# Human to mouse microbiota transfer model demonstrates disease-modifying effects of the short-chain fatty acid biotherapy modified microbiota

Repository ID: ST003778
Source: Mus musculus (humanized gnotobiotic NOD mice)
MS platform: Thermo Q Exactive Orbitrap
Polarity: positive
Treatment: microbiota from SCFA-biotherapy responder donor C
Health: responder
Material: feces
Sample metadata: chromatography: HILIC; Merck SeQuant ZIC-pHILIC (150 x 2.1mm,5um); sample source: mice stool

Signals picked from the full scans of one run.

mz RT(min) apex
494.324 4.36 3.2e6
432.281 4.36 1.6e6
517.303 4.36 1.3e6
138.092 4.36 9.6e5
440.361 4.38 1.3e6
373.259 4.39 1.2e6
379.248 4.39 9.8e5
442.284 4.41 2.4e6
955.570 4.41 1.1e6
305.187 4.44 2.9e6
459.383 4.44 2.4e6
395.243 4.44 1.5e6
333.206 4.44 1.4e6
584.329 4.44 1.1e6
473.363 4.45 2.4e6
180.102 4.45 2.2e6
361.295 4.45 1.9e6
439.357 4.47 2.4e6
425.307 4.47 1.2e6
442.377 4.48 5.2e6
471.347 4.48 4.0e6
357.264 4.48 1.7e6
493.282 4.48 1.0e6
321.148 4.50 3.5e6
444.296 4.50 1.9e6
371.243 4.50 1.4e6
191.085 4.50 1.4e6
342.240 4.50 9.3e5
359.222 4.51 1.8e6
377.232 4.51 1.6e6
429.269 4.51 1.4e6
349.278 4.51 1.1e6
455.351 4.53 3.1e6
407.202 4.53 1.7e6
475.378 4.53 1.1e6
474.365 4.53 1.1e6
344.228 4.54 2.0e6
430.280 4.54 1.5e6
413.252 4.54 1.1e6
253.071 4.56 1.2e6
604.307 4.56 1.1e6
477.272 4.57 1.2e6
389.253 4.57 1.2e6
265.098 4.57 1.1e6
407.281 4.57 9.7e5
283.176 4.59 1.4e6
408.241 4.59 1.4e6
325.155 4.59 1.1e6
316.155 4.60 9.9e5
428.265 4.62 4.8e6
231.171 4.62 4.2e6
416.170 4.62 2.8e6
375.274 4.62 2.1e6
363.156 4.62 1.3e6
442.245 4.62 1.3e6
244.202 4.62 1.3e6
400.140 4.63 4.6e6
448.281 4.63 3.6e6
256.176 4.63 3.4e6
374.244 4.63 2.2e6
272.114 4.63 2.1e6
377.291 4.63 2.0e6
285.182 4.63 1.6e6
417.203 4.63 1.4e6
271.167 4.63 9.5e5
239.150 4.65 4.3e6
411.238 4.65 2.9e6
599.402 4.65 1.4e6
549.324 4.65 1.3e6
437.303 4.65 1.2e6
362.209 4.65 1.1e6
338.124 4.65 9.7e5
406.281 4.65 9.6e5
349.259 4.66 2.9e6
621.315 4.66 2.4e6
386.254 4.66 1.5e6
394.228 4.66 1.4e6
410.255 4.66 1.3e6
510.325 4.66 1.1e6
432.214 4.66 9.9e5
420.166 4.66 9.3e5
309.088 4.66 9.3e5
291.196 4.68 5.3e6
327.217 4.68 4.4e6
311.222 4.68 4.1e6
468.309 4.68 3.6e6
446.276 4.68 3.0e6
603.303 4.68 2.9e6
407.240 4.68 2.9e6
460.291 4.68 2.8e6
607.314 4.68 2.5e6
450.297 4.68 2.3e6
375.217 4.68 2.3e6
402.249 4.68 2.0e6
325.201 4.68 1.9e6
319.166 4.68 1.8e6
360.239 4.68 1.8e6
504.292 4.68 1.6e6
466.292 4.68 1.5e6
331.248 4.68 1.3e6
584.367 4.68 1.3e6
561.330 4.68 1.3e6
404.265 4.68 1.2e6
429.247 4.68 1.2e6
255.160 4.68 1.1e6
348.193 4.68 1.1e6
589.290 4.68 1.0e6
302.208 4.68 1.0e6
492.235 4.68 9.8e5
436.270 4.68 9.7e5
312.144 4.68 9.7e5
542.272 4.69 4.9e6
549.291 4.69 4.8e6
347.243 4.69 4.2e6
364.270 4.69 4.0e6
423.275 4.69 3.6e6
378.249 4.69 2.7e6
412.243 4.69 2.4e6
609.328 4.69 2.2e6
541.266 4.69 2.1e6
587.346 4.69 1.8e6
213.149 4.69 1.5e6
137.096 4.69 1.5e6
388.187 4.69 1.5e6
506.250 4.69 1.2e6
324.193 4.69 1.0e6
496.308 4.71 1.2e6
547.311 4.71 1.1e6
630.299 4.71 9.7e5
228.179 4.77 1.3e6
268.228 4.77 1.0e6
309.160 4.77 1.0e6
472.351 4.78 1.6e6
264.241 4.78 1.2e6
338.277 4.80 1.1e6
339.290 4.80 9.9e5
346.169 4.80 9.5e5
374.328 4.81 5.2e6
491.374 4.81 2.4e6
377.268 4.81 2.1e6
310.274 4.81 1.4e6
508.402 4.81 1.0e6
356.288 4.83 4.9e6
471.348 4.83 4.9e6
473.363 4.83 3.7e6
455.352 4.83 3.4e6
357.301 4.83 2.8e6
439.357 4.83 2.8e6
423.363 4.83 2.7e6
518.351 4.83 1.7e6
487.343 4.83 1.1e6
422.325 4.83 9.4e5
376.225 4.84 1.2e6
415.212 4.84 9.7e5
475.378 4.86 1.4e6
480.278 4.86 1.3e6
413.378 4.86 9.6e5
441.202 4.86 9.4e5
493.282 4.87 1.2e6
456.356 4.89 9.3e5
305.187 4.91 2.2e6
549.324 4.91 1.4e6
341.171 4.92 4.4e6
424.307 4.92 4.4e6
423.274 4.92 3.2e6
391.287 4.92 2.9e6
413.173 4.92 2.2e6
538.281 4.92 1.5e6
630.299 4.92 9.6e5
373.276 4.94 2.4e6
337.177 4.94 2.4e6
355.264 4.94 1.7e6
367.210 4.94 1.7e6
431.278 4.94 1.5e6
350.208 4.94 1.4e6
357.206 4.94 1.3e6
348.192 4.94 1.3e6
506.250 4.94 1.2e6
362.208 4.94 1.0e6
342.240 4.94 9.5e5
402.249 4.95 2.4e6
429.248 4.95 1.7e6
365.171 4.95 1.6e6
195.139 4.95 1.5e6
380.217 4.95 1.5e6
307.191 4.95 1.5e6
313.177 4.95 1.4e6
609.327 4.95 1.3e6
504.293 4.95 1.1e6
118.065 4.95 9.7e5
549.292 4.97 4.7e6
311.223 4.97 4.2e6
468.308 4.97 3.5e6
407.240 4.97 3.4e6
251.165 4.97 3.0e6
319.166 4.97 2.7e6
325.176 4.97 2.7e6
460.291 4.97 2.4e6
349.260 4.97 2.4e6
263.141 4.97 2.3e6
328.222 4.97 2.0e6
329.233 4.97 1.8e6
379.211 4.97 1.7e6
450.297 4.97 1.6e6
316.224 4.97 1.6e6
492.236 4.97 1.6e6
349.200 4.97 1.5e6
522.247 4.97 1.5e6
137.097 4.97 1.5e6
385.221 4.97 1.5e6
524.262 4.97 1.5e6
414.251 4.97 1.4e6
288.180 4.97 1.4e6
373.199 4.97 1.4e6
458.276 4.97 1.4e6
265.155 4.97 1.4e6
490.278 4.97 1.4e6
468.255 4.97 1.2e6
432.213 4.97 1.2e6
442.317 4.97 1.1e6
305.150 4.97 1.1e6
221.154 4.97 1.1e6
611.268 4.97 1.0e6
412.306 4.97 1.0e6
370.198 4.97 1.0e6
368.218 4.97 9.9e5
241.155 4.97 9.8e5
347.243 4.98 5.3e6
549.289 4.98 4.6e6
327.217 4.98 3.9e6
364.270 4.98 3.9e6
393.227 4.98 2.9e6
541.267 4.98 2.9e6
446.276 4.98 2.8e6
444.260 4.98 2.2e6
364.188 4.98 1.9e6
336.193 4.98 1.9e6
388.188 4.98 1.8e6
325.201 4.98 1.8e6
302.209 4.98 1.7e6
344.229 4.98 1.7e6
332.219 4.98 1.6e6
351.192 4.98 1.5e6
410.227 4.98 1.5e6
245.139 4.98 1.5e6
361.222 4.98 1.5e6
396.214 4.98 1.4e6
407.183 4.98 1.3e6
289.179 4.98 1.3e6
239.164 4.98 1.2e6
275.186 4.98 1.2e6
387.237 4.98 1.1e6
361.176 4.98 1.1e6
324.193 4.98 1.1e6
257.175 4.98 1.1e6
303.216 4.98 1.1e6
532.296 4.98 1.1e6
267.159 4.98 1.1e6
350.174 4.98 1.1e6
509.262 4.98 1.0e6
378.156 4.98 1.0e6
371.242 4.98 9.9e5
354.204 4.98 9.5e5
378.249 5.00 4.7e6
345.228 5.00 2.6e6
334.178 5.00 2.6e6
408.212 5.00 1.9e6
338.175 5.00 1.8e6
343.212 5.00 1.7e6
347.161 5.00 1.6e6
369.227 5.00 1.6e6
479.251 5.00 1.4e6
273.184 5.00 1.4e6
379.187 5.00 1.4e6
409.197 5.00 1.3e6
466.292 5.00 1.3e6
400.234 5.00 1.3e6
219.139 5.00 1.3e6
605.341 5.00 1.2e6
451.208 5.00 1.2e6
298.148 5.00 1.1e6
561.265 5.00 1.1e6
450.224 5.00 1.1e6
438.225 5.00 1.1e6
376.232 5.00 1.0e6
249.149 5.00 1.0e6
300.203 5.01 3.7e6
452.240 5.01 3.6e6
255.159 5.01 1.4e6
495.246 5.01 1.4e6
237.149 5.01 1.3e6
366.203 5.01 1.3e6
343.187 5.01 1.2e6
341.194 5.01 1.2e6
442.197 5.01 1.1e6
317.172 5.01 9.8e5
488.265 5.01 9.8e5
376.186 5.01 9.7e5
420.259 5.01 9.4e5
231.171 5.03 4.4e6
444.213 5.03 1.9e6
409.222 5.03 1.8e6
615.283 5.03 1.7e6
307.166 5.03 1.7e6
209.118 5.03 1.6e6
423.178 5.03 1.4e6
380.265 5.04 1.9e6
309.182 5.04 1.9e6
424.208 5.04 1.3e6
383.182 5.04 1.1e6
353.209 5.04 9.7e5
363.238 5.06 1.8e6
389.171 5.06 1.5e6
322.178 5.06 1.5e6
335.125 5.06 1.2e6
298.177 5.06 1.1e6
393.167 5.06 1.1e6
395.300 5.06 1.1e6
456.213 5.06 1.0e6
273.170 5.06 1.0e6
331.188 5.06 9.9e5
395.181 5.07 3.1e6
244.202 5.07 1.5e6
299.161 5.07 1.4e6
412.209 5.07 1.1e6
355.187 5.09 5.1e6
392.212 5.09 4.2e6
506.280 5.09 3.2e6
323.160 5.09 3.0e6
448.221 5.09 2.7e6
335.161 5.09 2.6e6
269.151 5.09 2.0e6
340.189 5.09 1.7e6
296.163 5.09 1.3e6
375.156 5.09 1.2e6
358.199 5.09 1.1e6
405.167 5.09 1.1e6
435.224 5.10 1.9e6
394.198 5.10 1.6e6
437.193 5.10 1.3e6
367.187 5.10 1.1e6
314.173 5.10 9.3e5
325.139 5.12 3.4e6
363.156 5.12 1.7e6
333.145 5.12 1.4e6
435.179 5.12 1.2e6
232.097 5.12 1.2e6
397.177 5.12 1.1e6
251.139 5.12 9.7e5
376.140 5.15 1.6e6
359.182 5.15 1.4e6
244.097 5.15 1.3e6
417.169 5.15 1.0e6
464.314 5.15 9.4e5
377.171 5.16 3.8e6
256.176 5.16 1.9e6
232.155 5.16 1.6e6
381.166 5.16 1.3e6
306.149 5.18 2.6e6
408.312 5.18 1.3e6
406.207 5.18 1.2e6
369.166 5.18 9.9e5
357.301 5.19 2.9e6
350.156 5.19 1.6e6
300.181 5.19 1.4e6
320.163 5.19 1.4e6
277.177 5.19 1.2e6
413.378 5.19 9.5e5
377.267 5.21 2.8e6
353.171 5.21 2.2e6
367.151 5.21 1.5e6
450.176 5.21 1.2e6
368.134 5.21 1.0e6
297.243 5.21 1.0e6
401.142 5.21 9.5e5
283.129 5.22 1.7e6
300.290 5.22 1.4e6
373.142 5.22 1.1e6
253.144 5.22 1.1e6
339.193 5.24 1.5e6
441.202 5.24 1.3e6
304.212 5.24 1.2e6
269.175 5.25 4.9e6
374.328 5.25 4.2e6
245.150 5.25 1.0e6
278.139 5.25 9.3e5
307.129 5.27 1.5e6
254.139 5.27 1.0e6
429.373 5.27 9.7e5
222.113 5.28 2.3e6
274.108 5.28 1.5e6
361.140 5.28 1.3e6
409.164 5.30 2.0e6
273.124 5.30 1.9e6
378.196 5.30 1.7e6
224.129 5.30 1.4e6
491.249 5.30 1.3e6
285.145 5.30 1.3e6
338.175 5.30 1.0e6
149.024 5.30 1.0e6
